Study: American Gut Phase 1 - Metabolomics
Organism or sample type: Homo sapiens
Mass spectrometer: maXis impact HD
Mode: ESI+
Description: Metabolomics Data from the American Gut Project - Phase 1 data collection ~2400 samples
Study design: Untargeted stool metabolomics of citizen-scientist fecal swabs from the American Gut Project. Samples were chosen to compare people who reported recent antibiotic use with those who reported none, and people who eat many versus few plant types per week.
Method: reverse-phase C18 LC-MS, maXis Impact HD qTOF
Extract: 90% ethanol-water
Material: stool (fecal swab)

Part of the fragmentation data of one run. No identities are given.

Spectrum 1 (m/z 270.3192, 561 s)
Strong [over 50%]:
227.1380 268.2453

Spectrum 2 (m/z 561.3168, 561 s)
Strong [over 50%]:
282.2791 310.3121 559.3788 561.3203
Medium [10 to 50%]:
165.0891 327.3364 515.3206 559.5268
Weak [up to 10%]:
87.0410 124.0741 143.0653 151.1451 203.1247 214.1128 250.2533 255.1808 277.2557 281.2873 283.2787 285.1770 296.2883 299.1451 299.3032 309.3235 310.1381 312.9373 384.3422 392.3483 405.1781 429.3738 457.2763 458.2920 516.3210 525.3062 553.8679 559.5840

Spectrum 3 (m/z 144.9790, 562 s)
Strong [over 50%]:
121.9642 131.9596
Medium [10 to 50%]:
144.9801

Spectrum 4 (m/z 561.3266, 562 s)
Strong [over 50%]:
310.3075 559.3856 561.3187
Medium [10 to 50%]:
87.0411 165.0928 282.2763 309.3181 400.2947 455.2898 515.3093 559.5170
Weak [up to 10%]:
81.0665 89.0525 107.0810 123.1115 123.9612 135.1141 179.1750 236.2326 252.0016 255.9216 318.2952 319.2785 327.3432 341.2972 411.9759 415.2305 500.3043 501.3683 504.4573 512.4190 543.3965 544.5140 558.3863 559.2269 559.8239

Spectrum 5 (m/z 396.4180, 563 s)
Strong [over 50%]:
396.4206
Weak [up to 10%]:
117.0757 168.0395 179.0226 204.0168 226.1386 227.1990 228.2328 239.1452 271.1213 272.1344 352.3613 353.2188 363.3093 378.3334 379.3188 394.3412

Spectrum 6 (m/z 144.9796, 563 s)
Strong [over 50%]:
121.9643
Medium [10 to 50%]:
131.9599 144.9804

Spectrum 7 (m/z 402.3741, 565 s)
Strong [over 50%]:
402.3732
Medium [10 to 50%]:
95.0836 121.1021 400.2836
Weak [up to 10%]:
149.1294 154.1208 159.1130 161.1295 175.1432 184.8809 201.1666 204.1850 257.1249 295.2263 327.1505 327.2086 354.2118 358.2012 371.3588 399.2368

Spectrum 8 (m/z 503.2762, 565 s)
Strong [over 50%]:
457.2583 501.3349
Medium [10 to 50%]:
118.1231 141.0490 175.1205 190.8983 227.1973 255.2396 354.0460 399.2311 415.2107 431.3767 485.3427 487.5018 500.4576

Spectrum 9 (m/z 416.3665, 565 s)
Strong [over 50%]:
151.0728 416.3653
Medium [10 to 50%]:
119.0849 191.1026 414.4084
Weak [up to 10%]:
140.0671 150.0647 152.0794 157.0633 161.0907 163.1083 175.1481 177.0862 199.1454 205.1221 244.0925 276.1890 372.1596 414.3066

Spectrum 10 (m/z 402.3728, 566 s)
Strong [over 50%]:
402.3745
Medium [10 to 50%]:
369.3470 400.3135
Weak [up to 10%]:
109.0968 119.0833 121.0943 124.0861 147.1180 149.1257 161.1240 163.1439 200.1534 205.1870 215.1909 275.2692 384.3830 400.2356

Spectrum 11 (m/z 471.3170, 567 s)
Strong [over 50%]:
95.0840 121.0996 468.3160 468.5399 469.3069
Medium [10 to 50%]:
148.0067 151.1458 161.1294 203.1254 218.1421 223.1324 245.1599 277.1757 283.8389 285.1664 317.1234 388.3331 405.1557 423.3241 427.2487 430.0075 432.9999 451.3565 467.1349 468.4168 469.4877 469.5474

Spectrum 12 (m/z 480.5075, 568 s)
Strong [over 50%]:
480.5147
Medium [10 to 50%]:
227.2129
Weak [up to 10%]:
89.0550 100.9891 118.0912 151.1582 202.0192 224.0099 229.0771 232.1248 254.2858 256.2306 256.2661 267.1687 274.7336 281.2459 284.3243 311.2847 401.0012 435.3652 437.3611 453.3444 468.0264 475.8439 478.0838 478.1598 478.2744

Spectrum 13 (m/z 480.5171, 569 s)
Strong [over 50%]:
480.5136
Medium [10 to 50%]:
228.2291 256.2574
Weak [up to 10%]:
87.0416 98.9860 109.0979 117.0893 124.9398 133.0835 144.0779 147.0917 172.1678 180.8033 216.1929 220.9839 229.2308 234.1659 266.2655 284.2963 311.1323 382.3999 416.1431 416.1924 422.1989 435.3716 437.3756 463.1284 465.2339 465.3924 473.0748 478.4594

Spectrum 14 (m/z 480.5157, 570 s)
Strong [over 50%]:
480.5157
Weak [up to 10%]:
124.9393 163.9236 165.0551 200.1944 227.2058 228.2302 239.1441 246.0670 251.1415 254.1912 256.2593 267.1656 282.2784 285.8059 303.8154 361.1637 435.3638 440.9717 459.4719 465.3887 476.3853 478.3674 478.4294

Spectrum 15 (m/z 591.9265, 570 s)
Strong [over 50%]:
165.0945 227.2045 255.2311 310.3125 588.5507 589.3575 589.3923 589.4569
Medium [10 to 50%]:
87.0396 90.9765 135.1084 137.1036 156.0968 159.1623 188.1296 220.2143 236.2493 283.2623 311.3049 327.3234 334.1869 337.2300 359.2094 391.3406 401.0301 427.2524 521.9520 532.4493 576.5925 588.3916 588.4806 588.8749 589.5526 590.3920

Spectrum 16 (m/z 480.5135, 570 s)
Strong [over 50%]:
480.5170
Weak [up to 10%]:
86.0980 95.0846 98.9825 116.9912 124.9360 139.1129 163.1099 169.9202 177.1026 181.9414 188.0041 225.1326 228.2334 229.2063 242.0010 242.2796 256.2737 261.2103 284.2932 297.0650 309.1022 311.1383 327.3567 339.2097 340.3341 361.1330 433.3609 437.3506 440.9603 442.0515 463.3857 477.4785 478.3449 478.3791 478.4246

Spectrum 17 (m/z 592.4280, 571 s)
Strong [over 50%]:
310.3063
Medium [10 to 50%]:
133.0699 223.8663 227.1949 232.1274 283.2651 284.2664 289.1617 296.2885 327.1991 327.3297 328.3260 423.1503 432.3915 512.4144 529.4296 534.3210 552.9858 572.4582 588.9243 589.3604 589.4015 589.5687 590.3671 590.4465 592.4262

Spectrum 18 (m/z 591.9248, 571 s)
Strong [over 50%]:
165.0906 227.1962 311.3117 588.5533 589.3913 591.9225
Medium [10 to 50%]:
124.0024 142.0862 228.2054 255.2291 259.1330 285.2762 310.2478 310.3088 335.2553 341.3624 342.1865 367.2308 373.2492 481.8152 559.5623 586.9539 587.4786 588.3687 588.8294 588.8940 589.3537 589.4539 589.5653 590.0749 590.3221

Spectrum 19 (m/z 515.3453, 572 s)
Strong [over 50%]:
499.5003 512.5063 513.3996 513.4492
Medium [10 to 50%]:
87.0415 98.9799 183.1440 186.0478 203.1046 212.0991 226.9304 233.1484 257.2240 257.2634 266.2718 276.0890 283.2592 305.2982 312.1549 313.2193 318.2875 328.2038 333.7897 341.0128 400.0640 422.4103 438.2661 470.4460 476.4983 479.3121 487.3621 495.4201 500.4361 512.4351 513.3030 513.5012

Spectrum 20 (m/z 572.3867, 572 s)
Strong [over 50%]:
190.9046 228.2103 283.2598 427.3651 489.9965 505.3387 527.3593 552.5284 553.5250 569.3148 569.5783 570.4150
Medium [10 to 50%]:
89.0588 109.1000 183.1728 199.1471 219.1665 227.1233 235.1667 255.1910 311.3061 323.2121 323.3587 427.2517 458.2845 491.0555 528.3488 553.4237 569.2430 569.5444 570.4742 570.5267 570.5630

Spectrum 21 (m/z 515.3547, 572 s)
Strong [over 50%]:
515.3554
Medium [10 to 50%]:
470.3190 513.3612
Weak [up to 10%]:
84.0424 98.0585 112.1164 165.0879 176.9567 191.9079 205.1278 273.0653 283.2608 311.2118 327.1939 330.9572 375.3712 387.9944 407.2338 431.3605 470.3602 470.4649 471.3288 483.2778 484.3068 512.4063 512.4949 512.9899 513.4458 513.5439

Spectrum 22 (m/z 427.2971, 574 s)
Strong [over 50%]:
427.3011
Medium [10 to 50%]:
90.9786 149.1024 165.0892
Weak [up to 10%]:
131.0808 133.1016 142.0762 163.1059 166.0989 177.0912 189.1272 191.1024 203.1096 233.1519 247.1268 299.2472 358.8775 379.3033 425.2988

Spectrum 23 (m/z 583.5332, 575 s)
Strong [over 50%]:
283.2633
Medium [10 to 50%]:
81.0285 85.0974 122.0194 125.0916 165.0936 171.1407 185.1530 265.2540 266.2518 529.4998 547.5128 572.4258 581.2800 583.5286
Weak [up to 10%]:
87.0412 99.0937 111.0809 123.1150 171.1269 199.1519 199.1941 215.1328 247.1725 248.8667 253.9613 284.2662 302.3055 519.2695 525.2866 529.4085 559.3541 563.5566 581.5804

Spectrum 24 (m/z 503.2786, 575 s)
Strong [over 50%]:
503.2816
Medium [10 to 50%]:
501.3641
Weak [up to 10%]:
123.0770 146.9082 211.1980 343.1658 366.0303 420.7779 437.2450 457.2798 458.2795 478.4187 500.3629 500.4414

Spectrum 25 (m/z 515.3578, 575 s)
Strong [over 50%]:
515.3553
Medium [10 to 50%]:
469.3084
Weak [up to 10%]:
80.9726 130.0860 166.0865 177.1131 179.0019 193.1855 218.9316 256.2075 274.2746 275.2532 283.2671 287.2637 289.1243 322.8089 400.2354 435.2501 456.9879 468.4480 471.4522 472.3762 472.9753 494.4910 512.1806 513.2449 513.3970 513.5190

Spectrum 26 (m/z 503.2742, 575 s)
Strong [over 50%]:
503.2810
Medium [10 to 50%]:
501.3399 501.3647
Weak [up to 10%]:
159.0618 219.2034 243.1533 265.2617 282.2722 320.3054 357.1953 362.1721 399.2312 400.2294 443.3487 454.1482 457.2706 458.2885 462.0325 486.4795 500.4136 500.5097 501.2377 501.2977 501.4389

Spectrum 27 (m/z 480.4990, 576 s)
Strong [over 50%]:
124.9350 228.2319 243.2874 271.1451 465.3341 478.4925
Medium [10 to 50%]:
82.9422 85.0987 98.9852 195.1123 227.1942 229.2303 245.8151 257.2692 273.1573 284.3018 312.1513 325.0727 326.3396 333.0104 360.2123 425.3278 462.3778 478.4219

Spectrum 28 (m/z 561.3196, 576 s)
Strong [over 50%]:
559.3851 561.3259
Medium [10 to 50%]:
165.0886 282.2841 559.5139
Weak [up to 10%]:
89.0484 109.1024 117.0865 125.0679 125.0968 233.1716 281.2914 310.3081 311.2887 353.1375 355.2133 410.2009 421.3058 437.1914 469.3041 479.3271 515.3130 536.3508 541.5076 558.4404 559.0414 559.6111

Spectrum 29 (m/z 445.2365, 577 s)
Strong [over 50%]:
445.2431
Medium [10 to 50%]:
443.2588 443.3390
Weak [up to 10%]:
117.0919 281.1296 316.6571 319.1826 330.9498 363.0761 399.2268 424.1487 427.3637 439.7215 442.1636 442.4279 442.4959 443.6698

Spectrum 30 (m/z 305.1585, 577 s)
Strong [over 50%]:
75.0419 81.0669 121.0254 151.0925 200.2001 213.2395 301.6878 303.1113 303.1782
Medium [10 to 50%]:
80.9467 249.2507

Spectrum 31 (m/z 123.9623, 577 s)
Strong [over 50%]:
123.9621 124.0852
Weak [up to 10%]:
122.9659 123.0728 123.1154

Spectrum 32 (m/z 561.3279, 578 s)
Strong [over 50%]:
559.3772 561.3230
Medium [10 to 50%]:
165.0916 299.3164 310.3136 515.3218 559.3006 559.5293
Weak [up to 10%]:
133.0836 157.1194 172.0788 225.0710 239.1618 282.2367 282.2727 327.3357 327.9522 341.1986 346.2121 353.2376 369.2664 372.3436 393.0121 418.3066 457.2677 469.3270 479.2339 479.3166 503.5174 515.3618 522.2744 541.5450 542.4068 554.4936 558.4280

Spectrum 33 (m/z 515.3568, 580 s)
Strong [over 50%]:
515.3557
Weak [up to 10%]:
101.0943 119.0831 138.1283 141.1573 166.0956 201.0577 211.0733 223.0194 278.0900 314.0241 337.2881 350.1819 376.9747 395.3059 445.3867 463.6745 499.4719 512.3509 512.5293 512.9653 513.1764 513.3503 513.5087

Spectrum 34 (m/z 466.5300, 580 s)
Strong [over 50%]:
466.5337
Weak [up to 10%]:
85.0981 91.0550 121.1033 124.9331 222.8317 239.1497 243.2666 264.0159 267.0136 267.1304 375.9524 384.3773 408.6862 409.2262 427.3749 463.9182 464.3126 464.4215

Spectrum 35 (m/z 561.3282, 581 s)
Strong [over 50%]:
559.3811 561.3238
Medium [10 to 50%]:
282.2769 515.3137 559.5103
Weak [up to 10%]:
87.0442 165.0877 209.1131 227.1063 288.1802 310.3172 331.3043 365.1882 368.4272 457.2780 483.7514 532.2349 559.1399

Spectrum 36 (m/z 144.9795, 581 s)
Strong [over 50%]:
121.9642 131.9598
Medium [10 to 50%]:
144.9804

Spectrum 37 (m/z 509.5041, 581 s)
Strong [over 50%]:
254.2465 509.5070
Medium [10 to 50%]:
177.1122 250.8908 253.2639 255.2482 267.1719 271.2755 281.2905 282.2804 283.2807 284.2727 299.3065 310.3063 429.3949 492.4837 506.3602 507.3229
Weak [up to 10%]:
103.1215 172.9733 173.0116 226.2141 227.2207 272.1549 272.2729 283.2532 290.9547 312.3012 327.1839 431.3606 442.0952 472.3505 488.2307 506.5060 506.6021 507.1911

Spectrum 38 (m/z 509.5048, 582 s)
Strong [over 50%]:
254.2471 282.2798 509.5059
Medium [10 to 50%]:
226.2145 253.2596 255.2559 271.2737 272.2611 281.2964 283.2783 299.3044
Weak [up to 10%]:
85.0999 133.0834 190.1971 225.2174 244.2312 251.1196 262.2645 266.2723 283.1811 415.2957 438.1878 455.7206 457.3869 467.1919 475.1150 507.2439 507.3355 507.3889 507.5211 507.8495

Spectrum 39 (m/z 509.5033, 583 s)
Strong [over 50%]:
254.2488 282.2780 509.5062
Medium [10 to 50%]:
226.2143 253.2631 271.2736 281.2930 283.2772 299.2999 310.3024 506.4706
Weak [up to 10%]:
85.1014 90.9680 97.0965 100.0816 176.0342 206.1079 228.2419 243.2506 245.2249 249.1204 272.2693 282.2325 284.2823 327.3371 345.1300 395.3215 413.7992 415.8033 466.3747 469.0012 491.4905 495.4007 507.5043 507.5312 507.5731

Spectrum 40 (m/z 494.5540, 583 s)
Strong [over 50%]:
87.0439 98.9832 157.0908 187.0326 203.1200 309.2461 437.2080 459.8221
Medium [10 to 50%]:
86.1031 119.0809 150.0841 158.9124 165.1635 261.2169 271.7689 280.8616 336.8136 435.3606 437.2480 440.8735 449.7331 453.3257 491.5392 492.5123 492.5511
